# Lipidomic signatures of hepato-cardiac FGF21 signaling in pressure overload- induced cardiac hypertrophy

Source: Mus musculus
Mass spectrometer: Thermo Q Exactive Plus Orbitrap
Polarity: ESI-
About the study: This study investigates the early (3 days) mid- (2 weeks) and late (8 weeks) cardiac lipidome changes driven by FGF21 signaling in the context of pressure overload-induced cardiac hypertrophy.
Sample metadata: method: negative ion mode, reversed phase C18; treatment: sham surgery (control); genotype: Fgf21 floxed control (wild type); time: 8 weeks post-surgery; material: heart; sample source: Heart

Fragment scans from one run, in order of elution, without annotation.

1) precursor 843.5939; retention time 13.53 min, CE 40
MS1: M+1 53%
69.965 2
78.957 2
99.924 2
100.932 3
115.919 100
116.927 3
134.147 1
158.975 25
231.190 1
289.104 1
434.297 1
546.751 1
613.440 1
783.637 1

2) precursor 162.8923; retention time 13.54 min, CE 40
52.925 1
53.037 1
61.987 1
68.994 1
79.956 1
91.018 1
92.994 13
94.993 1
116.920 2
118.991 3
119.049 1
135.045 1
142.992 6
145.889 8
162.893 100

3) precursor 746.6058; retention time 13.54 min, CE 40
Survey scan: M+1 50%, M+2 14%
61.987 100
165.115 1
287.939 1
327.236 2
341.869 1
469.013 1
540.724 1
573.040 1
727.340 1

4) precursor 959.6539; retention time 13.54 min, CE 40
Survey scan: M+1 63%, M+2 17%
99.925 2
100.932 2
115.919 100
116.927 2
132.923 2
158.975 33
420.398 1
799.369 1

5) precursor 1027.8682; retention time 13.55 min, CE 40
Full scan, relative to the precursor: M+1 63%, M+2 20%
115.919 100
158.975 55
171.216 31
175.141 33
235.833 30
290.894 37
299.812 33
699.605 52

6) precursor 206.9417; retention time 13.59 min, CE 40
68.994 3
75.002 2
79.956 2
92.994 8
102.999 1
111.004 1
116.995 11
118.042 1
118.992 10
122.060 2
136.984 2
138.999 2
139.891 2
140.994 2
142.992 3
143.049 6
147.892 2
148.899 4
160.885 28
161.885 2
162.982 11
164.895 100
166.992 9
171.881 3
174.860 76
186.984 2
186.998 11
206.942 15

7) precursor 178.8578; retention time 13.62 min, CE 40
90.997 5
92.994 7
102.928 2
111.004 2
116.920 4
130.991 2
134.987 6
135.004 1
138.999 1
151.076 2
158.987 2
159.005 1
161.885 36
162.892 16
178.858 100

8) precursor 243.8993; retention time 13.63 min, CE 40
61.987 100
119.922 2
151.912 2
159.893 4
197.906 21
243.900 17

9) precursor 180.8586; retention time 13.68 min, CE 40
65.984 1
68.994 3
79.956 4
92.992 9
94.993 2
102.100 1
108.989 1
130.992 1
132.990 3
136.982 10
137.060 1
139.075 1
140.995 2
151.998 1
160.986 1
161.001 3
163.887 12
164.894 5
180.858 100

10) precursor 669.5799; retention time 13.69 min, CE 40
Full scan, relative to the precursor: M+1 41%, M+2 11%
61.987 100
400.311 1
638.687 2

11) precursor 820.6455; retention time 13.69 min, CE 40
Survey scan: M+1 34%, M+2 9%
64.932 6
76.898 6
78.957 16
121.031 6
255.233 100
283.266 8
303.674 6
385.308 5
522.390 6
536.305 7
760.625 61
774.969 7

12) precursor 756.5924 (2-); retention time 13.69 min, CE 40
104.311 1
107.351 1
115.919 3
116.927 1
138.456 1
140.011 4
176.190 1
196.038 5
198.478 2
255.233 25
279.234 2
281.248 7
283.263 6
309.280 100
337.312 19
446.306 3
464.315 6
756.593 76
849.583 2
907.530 2
1494.525 2

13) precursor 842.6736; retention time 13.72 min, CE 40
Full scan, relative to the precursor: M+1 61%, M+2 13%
59.012 67
61.987 11
71.012 61
87.008 11
89.023 53
95.917 11
101.023 48
113.023 20
119.034 12
378.376 35
494.190 13
634.615 71
698.017 15
796.673 100

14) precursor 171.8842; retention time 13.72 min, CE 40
55.986 1
57.008 2
58.028 39
59.012 2
61.987 68
112.076 20
125.891 100
128.107 30
130.086 84
139.891 3
154.087 23
171.883 6

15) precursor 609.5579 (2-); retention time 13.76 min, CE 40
86.394 44
96.503 56
102.421 44
115.178 46
127.943 44
143.921 45
145.261 52
201.107 56
290.489 60
464.848 47
521.204 52
563.553 100
580.716 50

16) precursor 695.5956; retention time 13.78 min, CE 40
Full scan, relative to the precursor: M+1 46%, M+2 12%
61.987 100
115.920 2

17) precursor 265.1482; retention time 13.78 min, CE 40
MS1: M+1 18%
68.994 2
79.956 3
96.959 100
110.920 2
116.995 2
140.995 2
156.989 3
162.025 2
176.996 3
178.991 6
197.001 2
216.989 5
224.997 3
244.985 6
245.006 2
265.148 71

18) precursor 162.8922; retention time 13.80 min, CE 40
61.987 1
68.994 1
79.956 1
91.018 1
92.994 10
94.993 1
114.998 1
116.919 4
118.991 2
119.049 1
142.992 6
145.889 7
162.893 100

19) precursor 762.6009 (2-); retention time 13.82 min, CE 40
115.648 78
215.147 70
311.613 98
402.181 85
412.871 84
454.122 86
578.419 97
662.917 100
831.239 87

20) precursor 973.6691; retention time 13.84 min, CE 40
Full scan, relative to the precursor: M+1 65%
99.925 3
100.932 3
115.919 100
116.927 2
132.922 1
158.974 33
330.079 1
350.121 1
368.232 1
564.325 1
619.156 1

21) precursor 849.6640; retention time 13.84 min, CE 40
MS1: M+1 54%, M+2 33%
61.987 4
75.014 3
78.958 100
108.027 3
168.042 20
298.870 3
364.234 3
534.486 4
688.156 4
799.673 60

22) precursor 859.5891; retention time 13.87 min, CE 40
78.958 100
96.968 1
115.919 4
122.984 1
158.975 1
168.042 23
799.672 70

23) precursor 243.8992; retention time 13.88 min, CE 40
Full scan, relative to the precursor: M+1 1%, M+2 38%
61.987 100
115.919 1
119.922 2
151.912 3
159.893 6
197.906 20
200.851 1
243.900 18

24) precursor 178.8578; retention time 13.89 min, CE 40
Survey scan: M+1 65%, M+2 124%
90.997 3
92.994 6
111.004 2
116.920 2
130.992 4
134.060 1
134.987 3
151.075 1
158.987 1
159.006 2
161.885 23
162.893 14
178.858 100

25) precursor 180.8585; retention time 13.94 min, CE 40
50.919 1
68.994 4
79.956 4
84.932 1
87.941 1
92.992 7
94.993 1
108.990 1
132.989 3
136.983 9
140.995 2
160.985 1
161.001 2
163.887 10
164.895 5
180.858 100

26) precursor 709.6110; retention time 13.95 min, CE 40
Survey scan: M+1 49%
61.987 100

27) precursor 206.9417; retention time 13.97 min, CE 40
61.987 1
68.994 2
75.002 4
79.956 2
92.994 5
116.994 8
118.992 10
125.000 1
138.999 1
139.890 2
142.992 1
143.012 1
143.049 7
143.059 1
147.892 2
148.899 5
160.885 25
161.885 3
162.982 11
164.895 100
166.992 7
171.881 3
174.860 68
186.999 6
187.013 1
206.942 16

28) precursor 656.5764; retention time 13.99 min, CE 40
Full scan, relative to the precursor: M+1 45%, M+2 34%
52.073 81
139.032 95
325.249 97
527.313 100

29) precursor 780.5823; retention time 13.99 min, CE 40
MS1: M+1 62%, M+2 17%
99.924 3
100.932 4
115.919 100
143.894 2
158.975 24
161.955 2
515.738 2

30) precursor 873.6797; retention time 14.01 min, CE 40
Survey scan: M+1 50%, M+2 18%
61.987 100
69.954 4
78.958 14
127.064 2
150.936 2
158.071 2
168.043 4
271.262 2
525.001 2
813.686 7

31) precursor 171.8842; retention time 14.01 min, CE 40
58.028 33
59.012 2
61.987 68
63.976 1
84.044 2
87.043 2
112.076 20
125.891 100
128.107 20
130.086 71
136.862 2
139.891 2
140.836 1
154.086 19
171.884 6

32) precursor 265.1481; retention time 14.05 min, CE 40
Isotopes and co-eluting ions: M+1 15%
74.965 2
79.955 2
96.959 100
128.994 2
130.953 3
156.990 3
162.837 2
176.995 4
178.992 5
216.989 7
224.998 5
244.984 5
245.006 3
260.990 2
265.148 83

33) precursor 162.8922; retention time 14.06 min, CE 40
61.987 1
68.994 1
79.956 1
91.018 1
92.994 9
94.993 1
114.999 1
116.920 3
118.991 3
119.024 1
121.039 1
142.992 4
145.889 6
162.893 100

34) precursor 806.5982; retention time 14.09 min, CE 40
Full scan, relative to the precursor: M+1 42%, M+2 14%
57.011 8
69.077 16
104.855 9
115.919 100
158.974 23
215.873 9
268.058 8
269.988 9

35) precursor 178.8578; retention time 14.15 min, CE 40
90.997 5
92.994 6
100.924 1
111.004 1
116.919 2
130.992 4
134.987 6
138.999 1
158.987 2
161.885 35
162.893 18
175.142 1
178.858 100

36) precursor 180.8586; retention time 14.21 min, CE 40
68.994 4
79.956 3
90.998 1
92.992 8
94.057 1
95.013 1
104.995 1
115.919 1
132.989 2
136.982 9
140.994 2
160.985 2
161.002 2
163.887 10
164.895 5
168.942 1
180.858 100

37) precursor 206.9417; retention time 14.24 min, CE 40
68.994 3
75.001 5
79.956 3
92.994 5
104.994 1
116.994 7
118.992 13
122.060 1
136.985 1
138.999 2
139.890 2
140.995 1
143.049 6
147.891 2
148.900 3
150.055 1
159.005 1
160.885 30
161.885 4
162.982 13
164.895 100
166.992 6
171.881 3
173.176 1
174.860 64
178.992 1
186.999 6
206.942 11

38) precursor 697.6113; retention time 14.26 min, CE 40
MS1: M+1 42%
61.987 100

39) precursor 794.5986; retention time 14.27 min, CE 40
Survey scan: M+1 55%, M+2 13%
99.924 4
115.919 100
127.973 4
158.975 18
288.147 4
368.740 4

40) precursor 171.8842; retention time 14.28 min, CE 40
58.028 24
61.987 71
112.075 13
113.060 1
125.891 100
128.107 17
130.086 48
154.086 13
171.884 7

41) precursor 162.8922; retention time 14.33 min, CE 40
56.059 1
61.987 3
68.994 2
79.956 1
91.018 1
92.994 12
94.956 1
94.993 1
100.924 1
115.919 1
116.920 18
118.991 3
119.013 1
119.049 1
121.040 1
142.992 5
145.890 7
162.893 100

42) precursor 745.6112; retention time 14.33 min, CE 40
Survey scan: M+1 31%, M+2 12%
53.059 33
61.987 92
70.043 65
156.982 35
196.987 39
341.050 36
362.856 38
535.843 45
543.769 36
608.624 49
699.606 100

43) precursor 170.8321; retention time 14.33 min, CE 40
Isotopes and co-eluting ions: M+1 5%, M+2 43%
61.987 34
82.992 3
92.994 13
102.998 3
104.995 24
120.989 6
124.893 5
125.891 3
130.994 4
142.992 11
151.000 5
163.047 2
170.832 100

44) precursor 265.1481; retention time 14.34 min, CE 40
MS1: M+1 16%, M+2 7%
68.994 2
79.956 4
96.959 100
107.130 2
176.996 3
178.992 4
185.002 2
197.003 2
204.990 2
205.008 3
215.774 2
216.989 7
223.145 2
224.998 2
244.986 5
265.148 69

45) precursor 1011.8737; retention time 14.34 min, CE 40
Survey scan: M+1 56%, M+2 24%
117.961 32
273.974 34
281.248 52
311.169 100
402.474 30
588.056 32
650.577 33
970.482 35

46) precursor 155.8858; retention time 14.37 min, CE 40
51.002 1
58.028 7
81.055 1
84.044 6
85.028 3
89.900 1
92.010 1
96.044 2
97.028 1
110.059 1
139.891 11
155.886 100

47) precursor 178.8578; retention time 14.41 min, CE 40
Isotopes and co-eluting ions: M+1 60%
55.905 1
90.997 5
92.994 6
111.004 1
116.920 3
127.018 1
130.992 2
134.987 6
138.999 1
151.075 1
159.005 1
161.885 33
162.893 21
178.858 100

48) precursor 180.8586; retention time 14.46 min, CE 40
68.994 2
69.037 1
79.956 4
92.992 6
104.994 1
115.919 1
125.023 1
127.993 1
132.989 1
136.983 7
140.994 1
160.985 1
161.001 2
163.887 9
164.895 4
180.858 100

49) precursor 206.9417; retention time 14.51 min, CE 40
68.994 3
75.002 4
79.956 3
92.994 5
99.924 1
116.994 7
118.992 11
125.001 2
136.984 2
139.000 2
139.891 3
142.992 2
143.011 1
143.049 6
146.985 1
147.892 2
148.899 4
159.005 1
160.885 36
161.885 4
162.091 1
162.982 12
164.895 100
166.992 6
171.881 4
174.860 92
186.998 6
206.942 11

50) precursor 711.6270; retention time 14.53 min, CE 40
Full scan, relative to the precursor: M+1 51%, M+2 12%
61.987 100

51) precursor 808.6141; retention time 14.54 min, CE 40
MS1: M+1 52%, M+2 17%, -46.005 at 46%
59.048 3
99.924 3
115.919 100
116.927 3
117.999 3
118.907 2
132.102 2
158.975 23
466.841 3
